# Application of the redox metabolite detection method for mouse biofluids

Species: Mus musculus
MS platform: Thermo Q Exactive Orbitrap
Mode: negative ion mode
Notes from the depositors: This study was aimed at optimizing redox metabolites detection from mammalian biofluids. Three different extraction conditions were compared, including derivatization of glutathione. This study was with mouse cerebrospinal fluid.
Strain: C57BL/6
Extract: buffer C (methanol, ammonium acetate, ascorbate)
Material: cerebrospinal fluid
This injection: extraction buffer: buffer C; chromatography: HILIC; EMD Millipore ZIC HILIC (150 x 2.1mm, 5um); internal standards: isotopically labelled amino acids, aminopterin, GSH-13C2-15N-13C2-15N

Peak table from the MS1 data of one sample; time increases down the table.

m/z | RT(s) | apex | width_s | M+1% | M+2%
207.139 | 1046 | 2.1e4 | 6 | - | -
223.134 | 1047 | 2.6e4 | 10 | - | -
233.191 | 1047 | 2.0e4 | 12 | - | -
256.916 | 1047 | 1.7e4 | 6 | - | -
144.030 | 1047 | 1.7e4 | 8 | - | -
139.077 | 1047 | 1.7e4 | 54 | - | -
316.894 | 1049 | 3.1e4 | 48 | - | -
134.047 | 1049 | 2.3e4 | 11 | - | -
280.207 | 1049 | 2.1e4 | 6 | - | -
351.057 | 1050 | 6.8e4 | 3 | - | -
132.868 | 1050 | 2.3e4 | 6 | - | -
123.902 | 1050 | 2.0e4 | 12 | - | -
80.965 | 1053 | 1.3e5 | 20 | - | -
96.978 | 1053 | 6.5e4 | 8 | - | -
93.019 | 1053 | 4.0e4 | 18 | - | -
315.886 | 1055 | 2.7e4 | 6 | - | -
294.179 | 1055 | 2.1e4 | 13 | - | -
223.077 | 1055 | 2.0e4 | 3 | - | -
173.958 | 1055 | 2.0e4 | 20 | - | -
134.973 | 1057 | 3.0e4 | 21 | - | -
351.057 | 1058 | 9.9e4 | 3 | - | -
332.063 | 1058 | 6.9e4 | 3 | - | -
394.965 | 1058 | 6.4e4 | 3 | - | -
239.140 | 1058 | 2.3e4 | 5 | - | -
158.976 | 1060 | 1.9e4 | 9 | - | -
207.139 | 1060 | 1.8e4 | 36 | - | -
163.040 | 1060 | 1.7e4 | 15 | - | -
174.954 | 1060 | 1.7e4 | 8 | - | -
111.020 | 1061 | 3.2e4 | 124 | - | -
292.916 | 1061 | 2.3e4 | 3 | - | -
212.002 | 1061 | 2.1e4 | 12 | - | -
111.028 | 1061 | 2.0e4 | 26 | - | -
326.188 | 1061 | 1.9e4 | 4 | - | -
160.910 | 1063 | 3.7e4 | 39 | - | -
414.845 | 1063 | 2.9e4 | 9 | - | -
136.033 | 1063 | 2.5e4 | 21 | - | -
254.221 | 1063 | 1.7e4 | 5 | - | -
141.056 | 1064 | 2.2e4 | 29 | - | -
154.087 | 1066 | 3.1e4 | 294 | - | -
221.182 | 1066 | 2.9e4 | 11 | - | -
157.909 | 1066 | 2.5e4 | 36 | - | -
221.118 | 1066 | 2.0e4 | 12 | - | -
169.087 | 1067 | 4.3e4 | 29 | - | -
158.909 | 1067 | 4.0e4 | 30 | - | -
117.056 | 1067 | 3.2e4 | 87 | - | -
96.960 | 1067 | 2.4e4 | 24 | - | -
125.036 | 1067 | 2.1e4 | 17 | - | -
129.092 | 1069 | 1.6e5 | 69 | - | -
154.960 | 1069 | 1.3e5 | 214 | - | -
156.908 | 1069 | 9.2e4 | 41 | - | -
157.051 | 1069 | 2.5e4 | 56 | - | -
130.051 | 1069 | 2.3e4 | 20 | - | -
166.066 | 1069 | 2.3e4 | 11 | - | -
194.940 | 1069 | 2.0e4 | 59 | - | -
96.977 | 1070 | 5.6e4 | 6 | - | -
288.895 | 1070 | 2.5e4 | 12 | - | -
153.092 | 1070 | 2.4e4 | 35 | - | -
113.036 | 1070 | 2.2e4 | 35 | - | -
234.933 | 1070 | 2.0e4 | 14 | - | -
123.045 | 1070 | 2.0e4 | 18 | - | -
232.937 | 1072 | 3.5e4 | 37 | - | -
134.047 | 1072 | 2.6e4 | 14 | - | -
125.097 | 1072 | 2.1e4 | 27 | - | -
232.949 | 1072 | 1.7e4 | 10 | - | -
87.045 | 1073 | 1.5e5 | 30 | - | -
168.961 | 1073 | 3.6e4 | 140 | - | -
96.009 | 1073 | 2.5e4 | 130 | - | -
109.029 | 1073 | 1.8e4 | 11 | - | -
120.972 | 1075 | 1.1e5 | 146 | - | -
183.103 | 1075 | 2.8e4 | 139 | - | -
388.854 | 1075 | 2.2e4 | 9 | - | -
163.113 | 1075 | 1.8e4 | 38 | - | -
74.025 | 1075 | 1.7e4 | 18 | - | -
93.019 | 1076 | 3.6e4 | 17 | - | -
211.134 | 1076 | 2.3e4 | 26 | - | -
108.045 | 1076 | 2.1e4 | 57 | - | -
208.954 | 1076 | 1.8e4 | 21 | - | -
278.999 | 1078 | 2.4e4 | 3 | - | -
163.025 | 1078 | 2.2e4 | 9 | - | -
123.902 | 1078 | 2.1e4 | 6 | - | -
125.061 | 1079 | 2.5e4 | 118 | - | -
145.087 | 1079 | 2.2e4 | 89 | - | -
232.925 | 1079 | 2.2e4 | 8 | - | -
166.051 | 1079 | 2.1e4 | 24 | - | -
121.041 | 1082 | 3.6e4 | 154 | - | -
118.009 | 1082 | 3.4e4 | 124 | - | -
292.916 | 1082 | 1.8e4 | 12 | - | -
80.965 | 1084 | 1.5e5 | 65 | - | -
152.989 | 1084 | 2.6e4 | 12 | - | -
152.043 | 1084 | 1.8e4 | 8 | - | -
394.965 | 1085 | 4.7e4 | 3 | - | -
351.057 | 1085 | 7.7e4 | 3 | - | -
251.165 | 1085 | 1.8e4 | 9 | - | -
130.051 | 1085 | 1.7e4 | 17 | - | -
267.233 | 1087 | 2.1e4 | 9 | - | -
116.072 | 1087 | 1.8e4 | 30 | - | -
436.827 | 1088 | 2.1e4 | 5 | - | -
268.925 | 1088 | 1.7e4 | 6 | - | -
96.977 | 1090 | 6.1e4 | 9 | - | -
153.031 | 1090 | 1.9e4 | 15 | - | -
394.965 | 1093 | 5.9e4 | 3 | - | -
93.019 | 1093 | 3.8e4 | 14 | - | -
123.009 | 1094 | 2.1e4 | 91 | - | -
134.047 | 1094 | 1.9e4 | 8 | - | -
154.972 | 1096 | 3.0e4 | 66 | - | -
112.988 | 1096 | 1.9e4 | 14 | - | -
223.077 | 1096 | 1.7e4 | 7 | - | -
354.879 | 1097 | 7.4e4 | 60 | - | -
221.182 | 1097 | 2.4e4 | 15 | - | -
199.134 | 1097 | 2.3e4 | 48 | - | -
111.028 | 1097 | 2.2e4 | 18 | - | -
125.036 | 1097 | 2.1e4 | 12 | - | -
332.897 | 1098 | 4.0e4 | 56 | - | -
144.976 | 1099 | 2.0e4 | 42 | - | -
416.854 | 1099 | 1.9e4 | 18 | - | -
351.057 | 1099 | 1.9e4 | 3 | - | -
93.019 | 1100 | 4.0e4 | 47 | - | -
151.077 | 1100 | 2.9e4 | 47 | - | -
96.985 | 1100 | 2.3e4 | 21 | - | -
151.051 | 1100 | 1.8e4 | 47 | - | -
134.047 | 1102 | 2.4e4 | 11 | - | -
194.906 | 1102 | 2.1e4 | 23 | - | -
197.097 | 1102 | 1.8e4 | 8 | - | -
376.861 | 1103 | 6.1e4 | 173 | - | -
212.002 | 1103 | 2.7e4 | 60 | - | -
163.113 | 1105 | 2.0e4 | 21 | - | -
141.019 | 1105 | 1.8e4 | 11 | - | -
224.028 | 1105 | 1.8e4 | 4 | - | -
299.888 | 1105 | 1.7e4 | 11 | - | -
169.087 | 1106 | 4.5e4 | 44 | - | -
166.051 | 1106 | 2.2e4 | 66 | - | -
201.113 | 1108 | 2.3e4 | 26 | - | -
256.916 | 1108 | 1.9e4 | 12 | - | -
141.056 | 1108 | 1.9e4 | 9 | - | -
312.172 | 1108 | 1.8e4 | 6 | - | -
234.933 | 1108 | 1.7e4 | 15 | - | -
254.919 | 1109 | 1.6e5 | 193 | - | -
187.061 | 1109 | 2.8e4 | 23 | - | -
223.134 | 1109 | 2.4e4 | 5 | - | -
221.118 | 1109 | 2.2e4 | 18 | - | -
125.097 | 1109 | 2.2e4 | 14 | - | -
208.954 | 1109 | 1.9e4 | 8 | - | -
296.883 | 1109 | 1.9e4 | 8 | - | -
148.962 | 1109 | 1.9e4 | 17 | - | -
134.047 | 1111 | 2.7e4 | 11 | - | -
153.056 | 1111 | 1.8e4 | 9 | - | -
96.977 | 1112 | 7.3e4 | 11 | - | -
169.098 | 1112 | 1.9e4 | 17 | - | -
152.989 | 1112 | 1.8e4 | 32 | - | -
159.030 | 1112 | 1.7e4 | 11 | - | -
91.040 | 1114 | 3.3e4 | 475 | - | -
227.071 | 1114 | 2.8e4 | 15 | - | -
179.056 | 1114 | 2.1e4 | 56 | - | -
166.066 | 1114 | 2.0e4 | 20 | - | -
105.056 | 1115 | 2.5e4 | 72 | - | -
194.952 | 1117 | 1.1e5 | 177 | - | -
156.908 | 1117 | 4.1e4 | 29 | - | -
139.077 | 1117 | 2.3e4 | 21 | - | -
288.895 | 1117 | 2.3e4 | 5 | - | -
256.916 | 1117 | 1.9e4 | 12 | - | -
208.954 | 1117 | 1.7e4 | 6 | - | -
96.977 | 1118 | 5.1e4 | 6 | - | -
149.061 | 1118 | 2.2e4 | 71 | - | -
163.077 | 1118 | 2.2e4 | 29 | - | -
143.035 | 1118 | 2.1e4 | 24 | - | -
316.884 | 1118 | 1.7e4 | 12 | - | -
154.947 | 1120 | 5.5e4 | 29 | - | -
153.092 | 1120 | 2.3e4 | 42 | - | -
94.030 | 1120 | 2.0e4 | 24 | - | -
132.868 | 1120 | 1.7e4 | 9 | - | -
234.945 | 1121 | 5.4e4 | 51 | - | -
159.103 | 1121 | 2.5e4 | 30 | - | -
134.047 | 1121 | 2.2e4 | 17 | - | -
220.936 | 1121 | 2.1e4 | 15 | - | -
173.009 | 1121 | 1.8e4 | 18 | - | -
140.978 | 1123 | 1.6e5 | 228 | - | -
169.087 | 1123 | 3.5e4 | 9 | - | -
86.025 | 1123 | 2.8e4 | 81 | - | -
255.919 | 1123 | 2.7e4 | 3 | - | -
286.922 | 1123 | 2.1e4 | 3 | - | -
294.912 | 1124 | 6.4e4 | 98 | - | -
154.947 | 1124 | 3.5e4 | 9 | - | -
232.925 | 1124 | 2.8e4 | 10 | - | -
295.885 | 1124 | 2.1e4 | 12 | - | -
112.988 | 1124 | 1.8e4 | 33 | - | -
236.174 | 1124 | 1.7e4 | 8 | - | -
140.035 | 1124 | 1.7e4 | 14 | - | -
332.063 | 1126 | 8.8e4 | 5 | - | -
278.999 | 1126 | 4.5e4 | 3 | - | -
276.992 | 1126 | 2.2e4 | 3 | - | -
96.985 | 1126 | 1.9e4 | 20 | - | -
302.052 | 1126 | 1.8e4 | 5 | - | -
306.897 | 1127 | 2.6e4 | 5 | - | -
276.901 | 1129 | 4.7e4 | 15 | - | -
116.929 | 1129 | 4.3e4 | 74 | - | -
227.071 | 1129 | 2.0e4 | 5 | - | -
169.087 | 1130 | 4.2e4 | 8 | - | -
416.854 | 1130 | 2.5e4 | 10 | - | -
194.906 | 1130 | 2.4e4 | 12 | - | -
116.072 | 1130 | 1.8e4 | 6 | - | -
